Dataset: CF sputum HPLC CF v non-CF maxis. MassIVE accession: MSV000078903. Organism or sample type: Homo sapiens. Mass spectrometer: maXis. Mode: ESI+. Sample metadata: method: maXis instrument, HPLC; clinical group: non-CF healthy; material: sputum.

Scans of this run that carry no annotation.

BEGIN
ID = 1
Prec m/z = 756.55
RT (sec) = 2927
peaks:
x=48.31 y=55
x=107.88 y=67
x=108.08 y=61
x=146.54 y=73
x=146.98 y=999
x=147.98 y=61
x=149.13 y=61
x=155.17 y=76
x=162.63 y=55
x=162.94 y=61
x=164.01 y=55
x=184.07 y=690
x=226.95 y=350
x=250.18 y=70
x=278.96 y=58
x=281.93 y=76
x=294.94 y=125
x=337.12 y=73
x=362.92 y=227
x=430.91 y=119
x=441.23 y=128
x=442.24 y=58
x=478.32 y=137
x=500.30 y=140
x=551.50 y=178
x=552.51 y=122
x=572.53 y=73
x=573.48 y=615
x=574.49 y=154
x=697.47 y=746
x=698.48 y=277
x=699.49 y=82
x=711.47 y=76
x=725.54 y=96
x=756.18 y=64
x=756.55 y=582
END

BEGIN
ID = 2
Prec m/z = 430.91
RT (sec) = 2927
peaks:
x=52.45 y=58
x=90.60 y=70
x=90.98 y=154
x=103.98 y=61
x=157.98 y=58
x=158.96 y=999
x=159.97 y=42
x=177.09 y=58
x=200.95 y=64
x=226.95 y=185
x=309.06 y=64
x=389.21 y=61
x=429.22 y=58
x=429.25 y=61
x=429.32 y=88
END

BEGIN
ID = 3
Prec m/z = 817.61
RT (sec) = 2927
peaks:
x=117.09 y=69
x=158.96 y=105
x=167.98 y=69
x=184.07 y=134
x=226.95 y=235
x=231.13 y=101
x=242.92 y=138
x=248.13 y=94
x=270.99 y=76
x=362.92 y=297
x=378.89 y=69
x=379.92 y=87
x=420.89 y=90
x=424.38 y=94
x=430.91 y=185
x=449.06 y=80
x=498.90 y=159
x=666.50 y=76
x=673.53 y=51
x=697.48 y=47
x=746.52 y=185
x=747.51 y=195
x=748.54 y=123
x=749.52 y=47
x=750.57 y=58
x=751.55 y=80
x=771.51 y=72
x=814.50 y=72
x=814.55 y=69
x=814.64 y=76
x=817.60 y=999
END

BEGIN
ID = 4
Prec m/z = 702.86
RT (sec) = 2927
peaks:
x=50.22 y=30
x=104.11 y=30
x=108.97 y=25
x=121.10 y=38
x=125.00 y=45
x=135.12 y=46
x=146.98 y=31
x=158.96 y=61
x=161.14 y=25
x=178.63 y=25
x=184.02 y=25
x=184.07 y=996
x=185.08 y=80
x=205.19 y=25
x=226.95 y=999
x=227.96 y=56
x=228.95 y=58
x=265.25 y=73
x=266.28 y=30
x=278.72 y=27
x=279.26 y=98
x=286.30 y=27
x=294.94 y=112
x=308.30 y=38
x=313.27 y=56
x=317.29 y=26
x=339.29 y=652
x=340.29 y=111
x=341.30 y=34
x=362.92 y=170
x=364.26 y=108
x=390.28 y=35
x=430.91 y=110
x=528.76 y=27
x=561.54 y=29
x=703.20 y=41
END

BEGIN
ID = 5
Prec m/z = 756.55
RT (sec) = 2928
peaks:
x=56.30 y=49
x=60.12 y=54
x=109.10 y=52
x=137.74 y=54
x=146.98 y=999
x=158.96 y=54
x=164.00 y=95
x=184.07 y=713
x=185.07 y=106
x=216.93 y=67
x=226.95 y=170
x=239.24 y=57
x=240.24 y=52
x=259.24 y=57
x=270.97 y=75
x=362.93 y=126
x=365.13 y=163
x=371.22 y=70
x=378.90 y=54
x=415.21 y=54
x=430.91 y=77
x=441.23 y=70
x=479.32 y=77
x=500.32 y=83
x=551.50 y=194
x=552.49 y=88
x=552.52 y=72
x=554.51 y=54
x=573.48 y=312
x=574.49 y=245
x=596.94 y=54
x=613.55 y=75
x=697.47 y=581
x=698.48 y=400
x=699.49 y=75
x=756.55 y=677
END

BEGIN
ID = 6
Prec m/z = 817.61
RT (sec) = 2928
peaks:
x=119.06 y=82
x=146.97 y=89
x=158.96 y=86
x=184.07 y=272
x=185.07 y=97
x=202.09 y=78
x=226.95 y=241
x=242.92 y=78
x=270.98 y=163
x=286.96 y=89
x=294.93 y=78
x=355.06 y=89
x=362.92 y=155
x=401.92 y=62
x=430.91 y=179
x=446.89 y=120
x=543.12 y=86
x=566.90 y=58
x=634.90 y=58
x=665.58 y=78
x=746.50 y=253
x=747.51 y=148
x=748.51 y=101
x=748.69 y=70
x=749.56 y=51
x=750.54 y=51
x=751.58 y=74
x=753.55 y=70
x=755.50 y=82
x=761.49 y=86
x=771.49 y=51
x=804.54 y=74
x=817.61 y=999
END

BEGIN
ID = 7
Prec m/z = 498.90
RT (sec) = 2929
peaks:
x=90.97 y=86
x=97.30 y=50
x=108.08 y=44
x=135.33 y=38
x=139.42 y=38
x=153.13 y=60
x=158.96 y=999
x=159.97 y=46
x=160.97 y=38
x=164.00 y=38
x=179.11 y=38
x=205.41 y=40
x=226.95 y=684
x=227.95 y=138
x=228.95 y=36
x=255.24 y=44
x=290.17 y=40
x=297.14 y=42
x=300.89 y=38
x=309.20 y=44
x=397.22 y=38
x=495.57 y=48
x=496.59 y=36
x=497.36 y=58
END

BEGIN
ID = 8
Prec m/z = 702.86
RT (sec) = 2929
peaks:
x=95.09 y=42
x=125.16 y=39
x=158.96 y=67
x=169.91 y=54
x=184.07 y=696
x=185.08 y=112
x=226.95 y=424
x=227.95 y=53
x=266.29 y=60
x=279.26 y=51
x=280.26 y=56
x=294.94 y=124
x=311.25 y=68
x=321.80 y=42
x=339.29 y=999
x=340.29 y=203
x=340.36 y=42
x=341.29 y=102
x=362.92 y=683
x=363.92 y=39
x=364.26 y=594
x=365.25 y=42
x=390.26 y=49
x=430.30 y=47
x=430.91 y=671
x=431.92 y=70
x=432.92 y=54
x=438.29 y=47
x=462.30 y=133
x=498.90 y=98
x=561.52 y=230
x=562.52 y=39
x=562.53 y=60
x=566.89 y=84
x=702.54 y=110
x=702.87 y=44
END

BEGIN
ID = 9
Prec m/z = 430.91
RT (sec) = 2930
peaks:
x=90.98 y=129
x=150.04 y=61
x=158.88 y=71
x=158.96 y=999
x=159.03 y=61
x=226.95 y=222
x=227.95 y=77
x=311.29 y=52
x=361.19 y=84
x=429.33 y=110
END

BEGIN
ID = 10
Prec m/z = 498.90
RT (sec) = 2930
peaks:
x=90.98 y=58
x=91.89 y=56
x=145.48 y=47
x=151.89 y=54
x=158.96 y=999
x=159.23 y=63
x=159.96 y=93
x=160.97 y=44
x=163.93 y=49
x=222.95 y=44
x=226.95 y=976
x=227.40 y=44
x=227.96 y=121
x=228.10 y=51
x=228.96 y=51
x=228.99 y=49
x=230.93 y=49
x=253.21 y=54
x=298.90 y=44
x=337.28 y=51
x=339.27 y=56
x=361.27 y=47
x=365.03 y=47
x=497.34 y=44
END

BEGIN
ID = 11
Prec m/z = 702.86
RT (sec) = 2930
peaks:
x=97.08 y=26
x=121.10 y=50
x=132.99 y=26
x=135.12 y=80
x=146.97 y=26
x=155.01 y=28
x=156.15 y=27
x=158.96 y=73
x=184.07 y=796
x=185.07 y=34
x=226.95 y=999
x=227.95 y=102
x=228.95 y=37
x=248.24 y=28
x=264.26 y=49
x=265.25 y=53
x=279.27 y=64
x=281.26 y=26
x=291.62 y=28
x=294.94 y=87
x=308.29 y=27
x=311.21 y=28
x=311.25 y=35
x=313.28 y=40
x=314.27 y=40
x=339.29 y=739
x=340.29 y=179
x=362.92 y=264
x=363.92 y=41
x=364.26 y=80
x=365.27 y=58
x=430.91 y=79
x=498.90 y=29
x=561.53 y=70
x=562.53 y=42
x=660.28 y=36
END

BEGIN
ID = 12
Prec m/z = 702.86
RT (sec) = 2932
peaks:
x=56.56 y=26
x=61.99 y=28
x=91.05 y=31
x=95.08 y=52
x=111.56 y=26
x=121.10 y=41
x=131.08 y=28
x=135.12 y=44
x=149.14 y=60
x=158.96 y=152
x=163.15 y=31
x=165.17 y=28
x=184.07 y=999
x=185.07 y=68
x=226.95 y=991
x=227.95 y=84
x=238.22 y=26
x=264.27 y=36
x=265.25 y=54
x=266.28 y=38
x=279.27 y=91
x=291.27 y=31
x=294.94 y=103
x=307.17 y=29
x=313.27 y=78
x=339.29 y=525
x=340.29 y=184
x=341.29 y=64
x=362.92 y=447
x=363.93 y=30
x=364.26 y=162
x=364.92 y=28
x=365.26 y=59
x=430.91 y=80
x=561.50 y=52
x=703.18 y=43
END

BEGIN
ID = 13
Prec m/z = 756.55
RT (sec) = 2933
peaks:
x=103.51 y=77
x=124.58 y=68
x=146.95 y=62
x=146.98 y=999
x=155.19 y=57
x=158.96 y=99
x=162.96 y=119
x=164.99 y=60
x=170.19 y=54
x=184.07 y=925
x=226.95 y=275
x=280.26 y=57
x=294.93 y=85
x=331.31 y=62
x=362.92 y=167
x=392.30 y=71
x=409.15 y=65
x=430.92 y=65
x=442.23 y=57
x=495.39 y=68
x=500.32 y=62
x=551.50 y=219
x=552.50 y=128
x=573.48 y=355
x=574.48 y=145
x=574.76 y=60
x=614.56 y=68
x=697.47 y=633
x=698.48 y=335
x=699.48 y=167
x=699.53 y=65
x=711.49 y=57
x=740.69 y=62
x=749.78 y=68
x=754.34 y=62
x=756.55 y=656
END

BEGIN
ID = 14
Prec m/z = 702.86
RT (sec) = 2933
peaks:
x=60.08 y=70
x=87.93 y=51
x=158.96 y=185
x=169.77 y=65
x=184.07 y=999
x=226.95 y=835
x=227.01 y=51
x=227.95 y=67
x=229.01 y=58
x=266.27 y=58
x=279.26 y=65
x=284.14 y=58
x=293.28 y=53
x=294.93 y=156
x=315.40 y=55
x=339.29 y=968
x=340.29 y=342
x=362.92 y=655
x=363.92 y=53
x=364.26 y=448
x=364.92 y=53
x=365.26 y=96
x=366.26 y=96
x=371.24 y=65
x=390.28 y=132
x=420.25 y=55
x=430.91 y=960
x=431.92 y=99
x=432.92 y=70
x=462.29 y=70
x=462.30 y=147
x=463.30 y=96
x=498.90 y=135
x=561.53 y=282
x=562.53 y=99
x=566.88 y=79
END

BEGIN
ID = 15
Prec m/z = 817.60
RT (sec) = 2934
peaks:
x=135.00 y=76
x=158.97 y=66
x=184.07 y=198
x=185.33 y=66
x=226.95 y=307
x=242.92 y=66
x=259.92 y=63
x=270.98 y=49
x=295.93 y=73
x=313.29 y=63
x=362.92 y=155
x=366.92 y=43
x=430.91 y=125
x=431.90 y=96
x=466.21 y=66
x=474.94 y=66
x=498.89 y=43
x=499.90 y=89
x=570.88 y=63
x=653.55 y=63
x=725.55 y=79
x=745.47 y=49
x=746.50 y=155
x=747.51 y=66
x=748.50 y=112
x=749.54 y=79
x=750.58 y=49
x=756.55 y=79
x=759.51 y=46
x=817.61 y=999
END

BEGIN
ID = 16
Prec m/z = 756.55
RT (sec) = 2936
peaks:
x=101.09 y=62
x=122.10 y=56
x=146.63 y=56
x=146.77 y=56
x=146.98 y=999
x=158.96 y=95
x=164.98 y=90
x=184.07 y=929
x=226.95 y=232
x=266.96 y=53
x=276.76 y=62
x=311.14 y=56
x=330.27 y=95
x=337.26 y=62
x=352.88 y=67
x=365.13 y=59
x=420.89 y=56
x=430.91 y=78
x=441.23 y=50
x=478.34 y=64
x=500.31 y=126
x=551.50 y=151
x=552.50 y=154
x=553.49 y=64
x=573.48 y=697
x=574.49 y=129
x=575.48 y=92
x=613.56 y=84
x=617.51 y=50
x=689.58 y=62
x=697.47 y=515
x=697.61 y=56
x=698.48 y=271
x=699.48 y=81
x=756.41 y=56
x=756.54 y=898
END

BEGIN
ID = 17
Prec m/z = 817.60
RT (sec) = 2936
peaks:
x=104.10 y=73
x=146.98 y=85
x=158.96 y=158
x=167.98 y=73
x=184.07 y=166
x=226.95 y=193
x=242.92 y=73
x=251.10 y=77
x=270.97 y=123
x=292.12 y=85
x=314.69 y=73
x=357.29 y=85
x=362.92 y=150
x=381.11 y=81
x=401.95 y=81
x=430.90 y=127
x=430.93 y=58
x=446.90 y=62
x=498.90 y=77
x=511.38 y=81
x=570.33 y=73
x=746.50 y=135
x=747.53 y=150
x=748.69 y=85
x=749.54 y=77
x=750.57 y=62
x=750.61 y=54
x=751.61 y=62
x=755.49 y=112
x=756.49 y=58
x=804.55 y=77
x=809.53 y=81
x=810.57 y=77
x=817.61 y=999
x=817.76 y=77
END

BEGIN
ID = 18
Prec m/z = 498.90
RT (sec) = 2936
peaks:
x=60.21 y=39
x=90.95 y=47
x=90.98 y=135
x=96.92 y=39
x=121.28 y=47
x=131.24 y=49
x=132.00 y=43
x=158.96 y=999
x=159.97 y=75
x=160.97 y=31
x=163.20 y=43
x=204.05 y=53
x=226.95 y=646
x=227.16 y=39
x=227.95 y=71
x=228.95 y=33
x=230.93 y=41
x=366.90 y=39
x=459.24 y=39
x=495.56 y=86
END

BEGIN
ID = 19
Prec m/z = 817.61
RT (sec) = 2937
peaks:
x=90.98 y=92
x=158.96 y=59
x=167.98 y=74
x=184.07 y=159
x=185.08 y=88
x=200.34 y=70
x=226.95 y=232
x=242.92 y=103
x=248.83 y=100
x=265.96 y=122
x=270.98 y=70
x=362.92 y=247
x=380.92 y=81
x=393.31 y=59
x=430.91 y=92
x=431.92 y=81
x=434.88 y=52
x=451.30 y=70
x=465.43 y=77
x=525.92 y=100
x=566.89 y=55
x=695.47 y=74
x=725.53 y=55
x=746.45 y=85
x=746.50 y=177
x=747.50 y=144
x=748.52 y=48
x=749.53 y=129
x=750.58 y=85
x=751.58 y=85
x=755.51 y=55
x=757.54 y=59
x=761.44 y=74
x=804.56 y=63
x=817.60 y=999
END

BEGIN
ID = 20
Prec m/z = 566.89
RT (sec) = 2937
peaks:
x=90.97 y=22
x=96.15 y=21
x=131.68 y=22
x=150.64 y=21
x=158.96 y=339
x=193.05 y=24
x=223.08 y=24
x=226.76 y=20
x=226.78 y=22
x=226.95 y=999
x=227.05 y=25
x=227.96 y=106
x=228.95 y=22
x=294.94 y=45
x=306.14 y=24
x=362.92 y=44
x=430.91 y=21
x=505.39 y=21
x=506.52 y=21
END

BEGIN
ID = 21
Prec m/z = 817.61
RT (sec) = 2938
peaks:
x=90.97 y=77
x=107.95 y=81
x=146.98 y=70
x=164.01 y=88
x=184.07 y=225
x=185.99 y=55
x=214.42 y=74
x=226.02 y=85
x=226.95 y=369
x=261.18 y=70
x=299.06 y=70
x=343.21 y=74
x=352.90 y=88
x=362.93 y=136
x=430.91 y=291
x=432.91 y=70
x=440.22 y=74
x=465.21 y=63
x=514.89 y=77
x=520.18 y=70
x=528.97 y=77
x=573.49 y=77
x=745.49 y=74
x=746.52 y=129
x=747.51 y=155
x=748.52 y=55
x=750.59 y=236
x=753.54 y=74
x=762.47 y=74
x=814.56 y=70
x=815.57 y=103
x=815.61 y=70
x=817.61 y=999
END

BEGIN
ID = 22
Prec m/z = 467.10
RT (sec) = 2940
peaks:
x=129.98 y=89
x=158.96 y=162
x=197.97 y=53
x=226.95 y=166
x=228.95 y=93
x=242.21 y=77
x=273.15 y=77
x=329.16 y=77
x=395.50 y=85
x=467.10 y=999
END

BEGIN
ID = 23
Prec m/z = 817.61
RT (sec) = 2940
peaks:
x=103.49 y=75
x=146.98 y=86
x=158.96 y=75
x=184.07 y=195
x=226.95 y=130
x=244.91 y=75
x=258.90 y=68
x=294.93 y=99
x=362.92 y=96
x=394.31 y=72
x=407.95 y=65
x=409.15 y=72
x=410.87 y=65
x=413.27 y=75
x=430.92 y=164
x=432.09 y=75
x=453.01 y=89
x=463.86 y=68
x=465.21 y=58
x=498.89 y=44
x=666.50 y=113
x=720.84 y=68
x=746.50 y=185
x=747.51 y=89
x=748.50 y=58
x=749.52 y=44
x=750.59 y=110
x=751.60 y=65
x=756.55 y=55
x=817.61 y=999
x=817.75 y=65
END

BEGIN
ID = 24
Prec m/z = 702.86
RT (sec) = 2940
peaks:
x=75.30 y=27
x=95.09 y=27
x=107.08 y=29
x=109.10 y=50
x=124.99 y=30
x=158.96 y=176
x=163.79 y=31
x=164.00 y=42
x=167.24 y=29
x=168.18 y=30
x=184.07 y=805
x=185.08 y=77
x=205.20 y=27
x=226.95 y=999
x=227.95 y=30
x=228.96 y=37
x=248.24 y=41
x=264.26 y=60
x=265.25 y=40
x=279.26 y=70
x=294.94 y=70
x=295.94 y=41
x=301.93 y=56
x=308.29 y=33
x=337.27 y=42
x=339.29 y=671
x=340.29 y=192
x=341.30 y=27
x=362.92 y=211
x=363.93 y=47
x=364.26 y=131
x=365.26 y=31
x=366.25 y=27
x=430.91 y=115
x=561.52 y=40
x=562.52 y=60
END

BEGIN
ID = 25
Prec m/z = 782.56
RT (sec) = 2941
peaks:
x=109.10 y=34
x=125.00 y=42
x=146.98 y=168
x=183.20 y=32
x=184.00 y=37
x=184.07 y=999
x=185.07 y=173
x=186.07 y=34
x=186.61 y=26
x=225.45 y=36
x=226.95 y=94
x=227.17 y=44
x=241.09 y=31
x=242.92 y=105
x=310.90 y=28
x=362.93 y=52
x=393.29 y=24
x=414.26 y=39
x=430.91 y=45
x=573.48 y=68
x=577.51 y=44
x=578.55 y=36
x=599.50 y=141
x=600.51 y=26
x=634.86 y=31
x=692.51 y=32
x=697.49 y=28
x=722.54 y=37
x=723.50 y=123
x=724.50 y=55
x=725.56 y=24
x=745.17 y=32
x=756.52 y=23
x=756.58 y=44
x=782.20 y=71
x=782.57 y=188
END

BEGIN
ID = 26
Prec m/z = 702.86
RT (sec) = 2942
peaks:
x=158.96 y=102
x=184.07 y=864
x=184.12 y=42
x=185.08 y=44
x=226.95 y=660
x=227.95 y=107
x=264.15 y=36
x=264.26 y=36
x=279.27 y=60
x=280.27 y=75
x=294.93 y=107
x=313.27 y=56
x=339.29 y=837
x=340.29 y=204
x=349.06 y=42
x=362.92 y=697
x=363.56 y=49
x=363.93 y=45
x=364.26 y=348
x=365.26 y=56
x=366.27 y=51
x=430.91 y=999
x=431.92 y=42
x=432.92 y=76
x=462.29 y=58
x=498.90 y=106
x=502.86 y=38
x=520.50 y=56
x=561.52 y=217
x=562.51 y=62
x=566.89 y=67
x=612.03 y=38
x=634.87 y=45
x=685.53 y=38
x=702.54 y=84
x=703.19 y=76
END

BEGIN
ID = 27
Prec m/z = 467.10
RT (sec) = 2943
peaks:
x=129.99 y=110
x=158.97 y=140
x=226.26 y=75
x=226.95 y=108
x=243.21 y=51
x=244.27 y=59
x=383.16 y=73
x=393.26 y=51
x=399.17 y=67
x=451.56 y=67
x=467.10 y=999
END

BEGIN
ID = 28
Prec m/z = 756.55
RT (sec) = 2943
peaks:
x=75.99 y=54
x=107.02 y=49
x=125.00 y=60
x=146.98 y=999
x=148.99 y=49
x=153.66 y=62
x=164.99 y=101
x=184.07 y=979
x=226.95 y=129
x=284.91 y=54
x=310.16 y=49
x=319.90 y=49
x=362.92 y=160
x=385.14 y=57
x=418.93 y=75
x=419.25 y=96
x=420.88 y=52
x=421.27 y=62
x=431.90 y=57
x=442.26 y=49
x=445.22 y=65
x=466.83 y=52
x=488.86 y=49
x=500.30 y=52
x=551.50 y=406
x=552.50 y=60
x=573.48 y=484
x=574.49 y=127
x=575.48 y=78
x=689.63 y=54
x=697.47 y=624
x=698.48 y=259
x=746.52 y=70
x=756.22 y=65
x=756.55 y=680
x=756.71 y=60
END

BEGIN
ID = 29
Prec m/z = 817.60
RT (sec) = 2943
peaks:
x=158.96 y=59
x=167.99 y=74
x=173.07 y=82
x=184.07 y=261
x=185.07 y=78
x=226.95 y=234
x=240.23 y=82
x=242.92 y=74
x=294.93 y=117
x=378.89 y=74
x=394.35 y=74
x=406.95 y=86
x=410.14 y=74
x=430.90 y=113
x=438.21 y=78
x=450.34 y=74
x=498.91 y=137
x=499.90 y=101
x=514.88 y=82
x=556.87 y=78
x=566.89 y=129
x=665.52 y=78
x=746.49 y=109
x=747.50 y=191
x=748.51 y=137
x=750.59 y=59
x=751.56 y=51
x=752.58 y=51
x=756.54 y=74
x=817.61 y=999
x=817.82 y=78
END

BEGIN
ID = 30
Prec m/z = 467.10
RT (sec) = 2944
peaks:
x=129.99 y=67
x=139.06 y=78
x=158.96 y=186
x=175.02 y=71
x=226.95 y=115
x=242.21 y=105
x=270.24 y=78
x=329.23 y=54
x=399.18 y=67
x=401.17 y=57
x=421.17 y=64
x=465.29 y=78
x=467.10 y=999
x=467.21 y=84
END
